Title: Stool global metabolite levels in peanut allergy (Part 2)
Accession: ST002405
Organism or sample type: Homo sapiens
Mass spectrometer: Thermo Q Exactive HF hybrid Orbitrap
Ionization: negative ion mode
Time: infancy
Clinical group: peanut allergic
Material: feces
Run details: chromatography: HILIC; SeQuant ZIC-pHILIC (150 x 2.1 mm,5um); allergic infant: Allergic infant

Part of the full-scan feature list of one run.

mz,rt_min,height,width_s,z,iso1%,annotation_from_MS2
288.1219,2.80,1.5e6,16,2,24,
308.1375,2.80,9.2e5,18,2,25,
365.1637,2.80,6.3e5,13,1,12,
303.1090,2.80,4.3e5,18,2,33,
297.1531,2.82,5.7e6,13,1,11,
395.1896,2.82,6.9e5,13,1,19,
281.2487,2.85,6.3e6,16,1,14,
279.2330,2.85,2.8e6,15,1,11,
255.2329,2.85,8.4e5,20,-,-,
277.1461,2.85,7.7e5,16,2,24,
497.2943,2.85,6.7e5,16,1,36,
295.1116,2.85,6.4e5,18,2,28,
367.1583,2.88,4.5e5,16,1,19,
513.2889,2.91,7.7e5,17,1,35,
411.1848,2.94,7.3e6,12,1,15,
299.2591,2.94,2.8e6,15,1,14,
227.2013,2.94,1.1e6,15,1,12,
295.2276,2.94,4.2e5,15,-,-,
199.1699,2.97,5.2e7,13,1,13,
380.1765,2.97,3.0e7,16,2,39,
257.1758,2.97,2.2e7,12,1,12,
761.3594,2.97,3.2e6,16,1,39,
209.1179,2.97,2.8e6,20,1,8,
515.3048,2.97,2.4e6,16,1,28,
551.2346,2.97,1.5e6,14,1,25,
241.1442,2.97,1.3e6,12,1,11,
227.1099,2.97,1.2e6,16,2,25,
427.1794,2.97,9.9e5,16,1,20,
426.1955,2.97,9.4e5,12,1,23,
296.1192,2.97,8.7e5,15,2,25,
297.2434,2.97,8.6e5,14,1,14,
299.2016,2.97,6.5e5,16,1,32,
255.1602,2.97,6.2e5,16,1,16,
413.2002,2.97,6.2e5,16,1,25,
442.1904,2.97,4.5e5,14,1,28,
241.1806,2.97,4.5e5,14,-,-,
266.1399,2.97,4.3e5,14,1,18,
316.1348,2.97,4.1e5,24,2,39,
226.1120,2.99,4.0e7,16,2,29,
453.2316,2.99,2.4e6,16,1,21,
238.0773,2.99,1.4e6,14,2,19,
383.1534,2.99,1.3e6,13,1,15,
313.2383,2.99,7.0e5,14,1,16,
233.1196,2.99,5.9e5,18,2,31,
297.1271,2.99,5.6e5,18,2,28,
347.2228,2.99,4.7e5,14,1,18,
199.1186,2.99,4.5e5,14,-,-,
254.1253,2.99,3.7e5,15,-,-,
225.1130,3.03,1.0e6,18,-,-,
239.1651,3.03,5.3e5,16,2,22,
171.1383,3.06,1.7e7,15,1,8,
319.1914,3.06,2.5e6,12,1,15,
225.1042,3.06,1.3e6,18,2,21,
227.1196,3.09,3.6e6,15,2,19,
255.1330,3.09,1.6e6,17,2,25,
335.1864,3.09,1.6e6,13,1,15,
531.2998,3.09,8.3e5,18,1,34,
106.0401,3.09,4.9e5,9,-,-,
385.1685,3.09,4.7e5,20,1,22,
197.1180,3.09,4.7e5,13,-,-,
429.1946,3.09,4.6e5,20,1,32,
261.1782,3.12,4.7e5,26,2,34,
443.1739,3.12,4.6e5,19,1,29,
157.1228,3.15,7.6e5,17,1,9,
283.6478,3.18,1.2e7,19,2,31,
213.1041,3.18,5.2e5,17,2,22,
263.6322,3.18,4.3e5,17,2,24,
235.1211,3.22,3.3e6,17,2,23,
143.1069,3.22,3.0e6,12,1,6,
568.3027,3.22,1.7e6,19,1,31,
243.1153,3.22,1.1e6,11,2,25,
241.1080,3.22,1.0e6,21,1,14,
923.4103,3.22,8.6e5,28,1,47,
312.1584,3.22,8.5e5,17,2,36,
246.0648,3.22,7.7e5,17,2,22,
270.1711,3.22,7.5e5,13,1,14,
212.1413,3.22,4.3e5,26,2,24,
471.2504,3.22,3.8e5,21,1,34,
389.2700,3.25,1.4e7,17,1,18,
245.0670,3.25,1.4e7,15,2,20,
233.1016,3.25,2.2e6,19,2,21,
246.6397,3.25,1.6e6,14,2,29,
245.9357,3.25,1.4e6,12,-,-,
226.1446,3.25,1.3e6,11,1,12,
305.1184,3.25,7.7e5,17,1,20,
293.1396,3.25,7.1e5,19,1,10,
263.1301,3.25,6.5e5,23,1,16,
287.6112,3.25,5.9e5,15,2,30,
471.2495,3.25,5.2e5,17,1,25,
186.5945,3.27,3.4e6,13,2,17,
252.5724,3.27,9.9e5,17,2,20,
374.1973,3.27,8.8e5,13,1,30,
277.1444,3.27,8.4e5,11,1,14,
248.1703,3.27,7.0e5,23,2,40,
283.1300,3.27,5.4e5,14,-,-,
169.6021,3.31,1.6e7,13,2,15,
340.2129,3.31,8.5e6,13,1,13,C18H30NO5-
232.1011,3.31,9.5e5,13,-,-,
534.3183,3.31,5.4e5,17,1,37,
212.0960,3.31,4.9e5,13,2,17,
